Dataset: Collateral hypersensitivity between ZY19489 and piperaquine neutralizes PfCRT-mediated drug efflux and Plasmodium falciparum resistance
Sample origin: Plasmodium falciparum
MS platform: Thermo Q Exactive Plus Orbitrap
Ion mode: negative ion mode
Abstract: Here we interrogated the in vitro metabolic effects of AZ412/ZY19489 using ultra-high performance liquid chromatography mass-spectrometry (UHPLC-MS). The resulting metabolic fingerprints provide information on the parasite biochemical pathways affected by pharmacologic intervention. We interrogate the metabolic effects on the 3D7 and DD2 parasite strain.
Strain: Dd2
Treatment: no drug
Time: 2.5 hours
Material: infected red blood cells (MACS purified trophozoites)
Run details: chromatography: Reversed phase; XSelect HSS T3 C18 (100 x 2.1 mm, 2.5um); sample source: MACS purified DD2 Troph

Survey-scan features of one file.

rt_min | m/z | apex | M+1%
1.30 | 254.088 | 1.0e5 | -
1.30 | 88.040 | 1.0e5 | -
1.30 | 305.079 | 1.0e5 | -
1.30 | 487.146 | 8.3e4 | -
1.30 | 270.119 | 8.0e4 | -
1.30 | 313.113 | 7.7e4 | -
1.31 | 118.051 | 4.3e5 | -
1.31 | 405.143 | 4.0e5 | 14
1.31 | 327.141 | 4.0e5 | 12
1.31 | 298.114 | 2.8e5 | 9
1.31 | 286.114 | 2.2e5 | -
1.31 | 311.110 | 2.0e5 | -
1.31 | 225.062 | 1.7e5 | -
1.31 | 364.116 | 1.2e5 | -
1.31 | 268.104 | 1.1e5 | -
1.31 | 227.077 | 1.0e5 | -
1.31 | 313.125 | 9.0e4 | -
1.32 | 300.130 | 2.3e5 | -
1.32 | 321.080 | 2.2e5 | 13
1.32 | 310.114 | 7.6e4 | -
1.32 | 757.253 | 1.4e5 | 22
1.32 | 579.175 | 9.5e4 | -
1.33 | 383.161 | 4.3e5 | 13
1.33 | 130.051 | 2.5e5 | 8
1.33 | 323.096 | 7.4e4 | -
1.35 | 89.024 | 5.9e5 | -
1.35 | 241.093 | 5.5e5 | 10
1.35 | 113.024 | 4.6e5 | 5
1.35 | 143.035 | 3.6e5 | -
1.35 | 513.146 | 1.6e5 | 21
1.35 | 359.120 | 1.5e5 | -
1.36 | 735.271 | 2.7e5 | 27
1.38 | 119.035 | 4.4e5 | 5
1.39 | 101.024 | 6.3e5 | -
1.39 | 713.289 | 3.7e5 | 30
1.39 | 238.089 | 3.0e5 | -
1.39 | 238.091 | 2.9e5 | -
1.39 | 131.035 | 1.7e5 | -
1.39 | 149.045 | 9.7e4 | -
1.41 | 221.067 | 4.7e5 | -
1.43 | 237.098 | 2.2e5 | -
1.44 | 658.257 | 3.2e5 | 25
1.44 | 162.049 | 9.3e4 | -
1.44 | 616.210 | 8.5e4 | -
1.44 | 237.101 | 6.9e4 | -
1.47 | 378.111 | 6.1e5 | 9
1.47 | 561.177 | 2.0e5 | 15
1.47 | 422.144 | 1.2e5 | 14
1.48 | 320.075 | 2.7e5 | -
1.48 | 322.091 | 1.5e5 | -
1.48 | 603.224 | 1.3e5 | 20
1.48 | 371.137 | 1.2e5 | -
1.48 | 400.093 | 8.3e4 | -
1.48 | 369.121 | 7.3e4 | -
1.49 | 114.056 | 6.6e5 | 6
1.49 | 425.146 | 2.6e5 | 13
1.50 | 281.031 | 2.7e5 | -
1.50 | 506.144 | 9.4e4 | 36
1.50 | 464.097 | 7.3e4 | -
1.52 | 228.064 | 2.9e5 | 7
1.52 | 222.015 | 2.3e5 | -
1.52 | 324.083 | 1.4e5 | -
1.58 | 156.991 | 1.5e5 | -
1.64 | 308.208 | 6.5e5 | 17
1.64 | 248.187 | 2.1e5 | 15
1.65 | 195.087 | 5.6e5 | 8
1.65 | 187.109 | 1.2e5 | -
1.65 | 223.020 | 8.3e4 | -
1.66 | 163.061 | 6.4e5 | 7
1.66 | 223.082 | 5.5e5 | 9
1.66 | 209.067 | 1.4e5 | -
1.67 | 280.140 | 1.9e5 | -
1.67 | 252.145 | 1.0e5 | -
1.68 | 299.138 | 1.4e5 | -
1.69 | 198.075 | 3.6e5 | 6
1.69 | 296.135 | 8.5e4 | -
1.69 | 255.133 | 8.4e4 | -
1.70 | 127.001 | 1.1e5 | -
1.70 | 184.059 | 1.0e5 | -
1.78 | 211.001 | 1.4e5 | -
1.79 | 128.072 | 1.8e5 | -
1.79 | 271.023 | 7.6e4 | -
1.88 | 165.077 | 1.2e5 | -
1.89 | 225.098 | 1.0e5 | -
1.92 | 173.093 | 1.7e5 | -
1.95 | 168.067 | 2.1e5 | 8
2.09 | 230.047 | 1.3e5 | -
2.10 | 216.031 | 6.9e4 | -
2.25 | 300.127 | 1.1e5 | -
2.31 | 202.987 | 1.0e5 | -
2.40 | 132.012 | 1.8e5 | -
2.43 | 217.003 | 4.1e5 | 7
2.53 | 387.118 | 1.5e5 | -
2.60 | 212.090 | 2.5e5 | 9
2.61 | 283.164 | 1.9e5 | 12
2.61 | 226.075 | 7.3e4 | -
2.63 | 198.075 | 9.8e4 | -
2.64 | 288.077 | 6.8e4 | -
2.82 | 131.091 | 5.6e5 | 4
2.82 | 150.042 | 7.3e4 | -
2.84 | 212.090 | 2.8e5 | 10
2.84 | 283.164 | 2.2e5 | 11
2.84 | 226.075 | 9.7e4 | -
2.85 | 288.077 | 7.2e4 | -
2.87 | 500.236 | 7.4e4 | 28
2.98 | 361.141 | 8.6e4 | 22
2.98 | 383.123 | 8.4e4 | -
2.99 | 262.070 | 1.3e5 | 12
3.14 | 217.034 | 1.1e5 | -
3.14 | 136.028 | 7.3e4 | -
3.15 | 293.052 | 8.4e4 | -
3.23 | 189.052 | 2.0e5 | -
3.37 | 155.002 | 8.5e4 | -
3.39 | 239.033 | 7.6e4 | -
3.44 | 233.078 | 1.1e5 | -
3.46 | 219.062 | 8.1e4 | -
3.57 | 146.059 | 1.7e5 | -
3.57 | 146.027 | 7.0e4 | -
3.61 | 201.981 | 1.3e5 | -
3.61 | 478.099 | 8.1e4 | -
3.62 | 102.056 | 6.1e5 | 6
3.62 | 148.050 | 3.7e5 | 8
3.62 | 245.971 | 2.8e5 | -
3.62 | 373.209 | 2.2e5 | 17
3.62 | 183.971 | 1.6e5 | -
3.62 | 147.043 | 1.5e5 | -
3.62 | 200.093 | 1.1e5 | -
3.62 | 316.084 | 9.8e4 | -
3.62 | 346.011 | 8.2e4 | -
3.62 | 161.936 | 6.8e4 | -
3.66 | 293.099 | 5.3e5 | 12
3.69 | 331.046 | 1.3e5 | -
3.69 | 146.029 | 7.7e4 | -
3.70 | 160.935 | 6.1e5 | -
3.70 | 159.939 | 1.6e5 | -
3.70 | 146.065 | 8.5e4 | -
3.71 | 146.059 | 1.3e5 | -
3.72 | 146.049 | 2.2e5 | -
3.74 | 204.942 | 9.0e4 | -
3.76 | 228.049 | 1.4e5 | -
3.77 | 244.014 | 8.4e4 | -
3.78 | 168.028 | 9.4e4 | -
3.90 | 202.987 | 7.6e4 | -
4.13 | 88.040 | 1.8e5 | -
4.15 | 133.033 | 6.1e5 | 18
4.15 | 231.955 | 9.5e4 | -
4.16 | 186.077 | 1.3e5 | 10
4.17 | 287.050 | 5.0e5 | -
4.17 | 115.004 | 1.3e5 | -
4.22 | 214.033 | 1.2e5 | -
4.23 | 217.083 | 8.5e4 | -
4.29 | 189.052 | 4.6e5 | 6
4.30 | 211.034 | 9.7e4 | -
4.36 | 382.173 | 4.0e5 | 17
4.47 | 228.063 | 1.0e5 | -
4.48 | 246.073 | 3.5e5 | 9
4.67 | 274.105 | 8.6e4 | 12
4.94 | 203.067 | 2.1e5 | -
4.95 | 185.057 | 7.1e4 | -
5.06 | 135.045 | 3.5e5 | -
5.17 | 333.059 | 1.2e5 | -
5.17 | 300.127 | 7.4e4 | -
5.39 | 179.056 | 2.7e5 | 8
5.49 | 447.063 | 7.8e4 | -
5.49 | 277.054 | 7.1e4 | -
5.51 | 135.030 | 3.1e5 | 4
5.64 | 247.093 | 7.7e4 | -
6.46 | 246.075 | 1.7e5 | 12
6.57 | 158.939 | 9.6e4 | -
6.70 | 232.975 | 1.0e5 | -
6.72 | 547.121 | 3.2e5 | 17
6.72 | 267.074 | 2.3e5 | 11
6.96 | 202.987 | 1.2e5 | -
6.97 | 127.001 | 8.8e4 | -
7.05 | 249.978 | 2.1e5 | -
7.07 | 247.093 | 4.5e5 | 10
7.07 | 467.035 | 2.2e5 | 10
7.09 | 291.989 | 1.2e5 | -
7.09 | 176.056 | 7.6e4 | -
7.09 | 204.942 | 7.1e4 | -
7.11 | 105.017 | 9.9e4 | -
7.11 | 234.976 | 7.0e4 | -
7.13 | 217.003 | 5.8e5 | 6
7.13 | 155.002 | 1.5e5 | -
7.14 | 96.970 | 6.6e5 | -
7.16 | 141.092 | 4.0e5 | -
7.16 | 211.001 | 1.2e5 | -
7.16 | 304.115 | 1.1e5 | 13
7.18 | 178.973 | 3.9e5 | -
7.18 | 174.947 | 2.0e5 | -
7.18 | 153.015 | 1.5e5 | -
7.18 | 254.959 | 1.2e5 | -
7.18 | 152.019 | 1.2e5 | -
7.19 | 216.928 | 3.6e5 | -
7.19 | 383.115 | 1.4e5 | -
7.19 | 264.160 | 9.5e4 | 20
7.19 | 161.936 | 6.9e4 | -
7.20 | 314.906 | 3.3e5 | -
7.20 | 481.091 | 1.2e5 | -
7.20 | 269.923 | 8.8e4 | -
7.20 | 302.116 | 7.2e4 | -
7.21 | 197.895 | 1.5e5 | -
7.21 | 194.926 | 9.4e4 | -
7.22 | 130.944 | 2.9e5 | -
7.22 | 139.980 | 1.7e5 | -
7.22 | 117.929 | 1.3e5 | -
7.23 | 194.940 | 2.3e5 | -
7.23 | 159.965 | 7.6e4 | -
7.23 | 132.923 | 7.4e4 | -
7.24 | 194.941 | 3.1e5 | -
7.24 | 194.917 | 7.4e4 | -
7.25 | 194.964 | 1.7e5 | -
7.25 | 194.938 | 9.2e4 | -
7.26 | 98.974 | 6.1e5 | -
7.26 | 160.935 | 3.0e5 | -
7.26 | 139.980 | 2.1e5 | -
7.27 | 608.836 | 1.3e5 | -
7.27 | 495.867 | 1.0e5 | -
7.27 | 639.766 | 8.1e4 | -
7.27 | 194.973 | 7.2e4 | -
7.28 | 194.966 | 2.9e5 | -
7.28 | 194.925 | 1.9e5 | -
7.28 | 176.952 | 7.3e4 | -
7.29 | 194.938 | 1.1e5 | -
7.30 | 176.920 | 9.8e4 | -
7.30 | 512.823 | 6.9e4 | -
7.31 | 195.950 | 2.6e5 | -
7.31 | 782.808 | 1.4e5 | -
7.31 | 588.859 | 9.5e4 | -
7.32 | 496.863 | 4.6e5 | -
7.32 | 158.925 | 3.5e5 | -
7.32 | 139.980 | 2.7e5 | -
7.32 | 757.921 | 1.8e5 | -
7.33 | 156.991 | 1.9e5 | -
7.33 | 220.943 | 1.4e5 | -
7.33 | 122.966 | 1.3e5 | -
7.33 | 194.558 | 9.9e4 | -
7.33 | 132.946 | 9.6e4 | -
7.33 | 397.890 | 9.3e4 | -
7.33 | 177.940 | 7.4e4 | -
7.34 | 300.909 | 9.7e4 | -
7.35 | 398.886 | 3.1e5 | -
7.35 | 194.931 | 1.5e5 | -
7.35 | 194.919 | 1.3e5 | -
7.35 | 194.954 | 1.1e5 | -
7.35 | 194.961 | 9.7e4 | -
7.36 | 194.966 | 4.2e5 | -
7.36 | 139.980 | 2.5e5 | -
7.36 | 194.952 | 2.5e5 | -
7.36 | 292.960 | 1.8e5 | -
7.36 | 194.908 | 1.3e5 | -
7.36 | 292.934 | 1.1e5 | -
7.36 | 176.953 | 1.1e5 | -
7.36 | 194.982 | 9.5e4 | -
7.37 | 194.912 | 9.6e4 | -
7.38 | 292.930 | 2.4e5 | -
7.38 | 181.072 | 2.0e5 | -
7.39 | 624.801 | 7.5e4 | -
7.39 | 706.814 | 6.8e4 | -
7.40 | 141.092 | 3.1e5 | -
7.41 | 231.099 | 1.7e5 | -
7.41 | 292.885 | 7.6e4 | -
7.43 | 232.119 | 6.2e5 | 12
7.43 | 412.882 | 4.3e5 | -
7.43 | 510.859 | 2.2e5 | -
7.43 | 270.075 | 1.2e5 | -
7.43 | 292.917 | 1.2e5 | -
7.43 | 194.928 | 1.0e5 | -
7.43 | 204.124 | 7.7e4 | -
7.44 | 208.074 | 1.3e5 | -
7.45 | 160.935 | 4.1e5 | -
7.45 | 140.986 | 1.1e5 | -
7.45 | 261.028 | 1.0e5 | -
7.45 | 218.103 | 1.0e5 | -
7.46 | 100.934 | 4.6e5 | -
7.46 | 130.944 | 4.0e5 | -
7.46 | 178.973 | 3.1e5 | -
7.46 | 193.035 | 1.9e5 | -
7.46 | 110.976 | 1.8e5 | -
7.46 | 217.003 | 1.4e5 | -
7.46 | 115.921 | 1.4e5 | -
7.46 | 119.035 | 8.2e4 | -
7.46 | 254.959 | 8.0e4 | -
7.47 | 454.976 | 3.3e5 | -
7.47 | 208.953 | 1.7e5 | -
7.47 | 569.082 | 1.0e5 | -
7.48 | 172.134 | 1.0e5 | -
7.48 | 162.931 | 7.2e4 | -
7.48 | 102.976 | 7.0e4 | -
7.50 | 142.972 | 2.5e5 | -
7.50 | 144.968 | 2.1e5 | -
7.50 | 310.202 | 1.5e5 | -
7.50 | 531.126 | 1.4e5 | 21
7.50 | 107.013 | 1.3e5 | -
7.50 | 187.979 | 8.3e4 | -
7.51 | 190.971 | 2.4e5 | -
7.51 | 188.975 | 1.9e5 | -
7.51 | 189.974 | 1.2e5 | -
7.51 | 170.964 | 7.7e4 | -
7.51 | 111.007 | 7.6e4 | -
7.51 | 345.276 | 6.9e4 | -
7.52 | 152.019 | 6.0e5 | -
7.52 | 175.042 | 5.1e5 | 6
7.52 | 176.037 | 3.5e5 | -
7.52 | 109.008 | 2.8e5 | -
7.52 | 105.019 | 2.8e5 | -
7.52 | 121.011 | 2.5e5 | -
7.52 | 101.005 | 2.2e5 | -
7.52 | 135.027 | 1.6e5 | -
7.52 | 175.098 | 1.6e5 | -
7.52 | 173.026 | 1.5e5 | -
7.52 | 151.023 | 1.5e5 | -
7.52 | 129.015 | 1.3e5 | -
7.52 | 174.045 | 1.3e5 | -
7.52 | 108.012 | 1.2e5 | -
7.52 | 205.052 | 1.0e5 | -
7.52 | 151.020 | 8.4e4 | -
7.52 | 519.052 | 8.2e4 | -
7.52 | 161.026 | 7.7e4 | -
7.52 | 173.022 | 7.2e4 | -
7.52 | 189.058 | 7.0e4 | -
7.52 | 146.027 | 7.0e4 | -
7.53 | 159.011 | 9.7e4 | -
7.53 | 203.037 | 6.9e4 | -
7.54 | 228.197 | 6.9e4 | -
7.56 | 155.011 | 3.4e5 | 6
7.56 | 154.015 | 2.6e5 | -
7.56 | 175.017 | 7.0e4 | -
7.56 | 99.045 | 6.9e4 | -
7.58 | 304.115 | 1.4e5 | -
7.59 | 208.075 | 1.3e5 | -
7.59 | 116.973 | 7.0e4 | -
7.60 | 111.004 | 1.9e5 | -
7.60 | 85.008 | 1.8e5 | -
7.60 | 131.010 | 1.3e5 | -
7.60 | 123.007 | 1.1e5 | -
7.60 | 110.008 | 9.5e4 | -
7.61 | 137.023 | 1.3e5 | -
7.62 | 136.892 | 5.7e5 | -
7.62 | 326.065 | 3.1e5 | 13
7.62 | 154.928 | 2.9e5 | -
7.62 | 429.058 | 2.7e5 | 14
7.62 | 135.895 | 2.0e5 | -
7.62 | 156.925 | 9.9e4 | -
7.62 | 137.892 | 7.1e4 | -
7.62 | 150.890 | 6.9e4 | -
7.63 | 134.943 | 6.5e5 | -
7.63 | 272.089 | 2.2e5 | -
7.63 | 216.093 | 9.2e4 | -
7.63 | 296.200 | 7.5e4 | -
7.63 | 218.090 | 7.1e4 | -
7.67 | 387.010 | 3.1e5 | 7
7.67 | 234.802 | 9.6e4 | -
7.68 | 236.799 | 9.3e4 | -
7.69 | 326.989 | 7.2e4 | -
7.70 | 229.012 | 4.7e5 | 5
7.74 | 290.088 | 1.6e5 | 15
7.74 | 282.184 | 6.8e4 | -
7.77 | 260.089 | 1.3e5 | -
7.78 | 197.022 | 6.8e4 | -
7.83 | 260.154 | 2.2e5 | 12
7.83 | 264.137 | 1.7e5 | 15
7.83 | 366.161 | 9.7e4 | 14
7.83 | 262.121 | 7.6e4 | -
7.84 | 117.019 | 1.8e5 | -
7.84 | 116.035 | 1.1e5 | -
7.84 | 146.867 | 1.0e5 | -
7.84 | 145.051 | 8.6e4 | -
7.84 | 217.048 | 8.5e4 | -
7.84 | 194.095 | 8.0e4 | -
7.86 | 204.092 | 3.2e5 | 9
7.86 | 146.032 | 3.2e5 | -
7.86 | 253.101 | 2.8e5 | 10
7.86 | 233.078 | 2.5e5 | 9
7.86 | 92.928 | 2.4e5 | -
7.86 | 364.164 | 2.3e5 | 12
7.86 | 272.155 | 2.1e5 | 14
7.86 | 144.870 | 1.2e5 | -
7.86 | 209.059 | 1.1e5 | -
7.87 | 144.035 | 4.8e5 | -
7.87 | 125.001 | 3.3e5 | -
7.87 | 144.067 | 1.8e5 | 8
7.87 | 362.167 | 1.7e5 | -
7.87 | 94.925 | 1.7e5 | -
7.87 | 420.227 | 1.6e5 | -
7.87 | 257.095 | 9.9e4 | -
7.87 | 131.035 | 7.7e4 | -
7.88 | 119.035 | 5.4e5 | 5
7.88 | 126.998 | 1.2e5 | -
7.89 | 418.230 | 1.1e5 | 19
7.90 | 203.067 | 2.0e5 | -
7.90 | 193.816 | 9.9e4 | -
7.90 | 88.040 | 9.7e4 | -
7.90 | 422.224 | 7.7e4 | -
7.91 | 181.072 | 2.6e5 | 8
7.91 | 201.802 | 2.2e5 | -
7.91 | 179.056 | 1.4e5 | -
7.91 | 318.226 | 1.0e5 | -
7.91 | 252.881 | 1.0e5 | -
7.91 | 194.987 | 9.2e4 | -
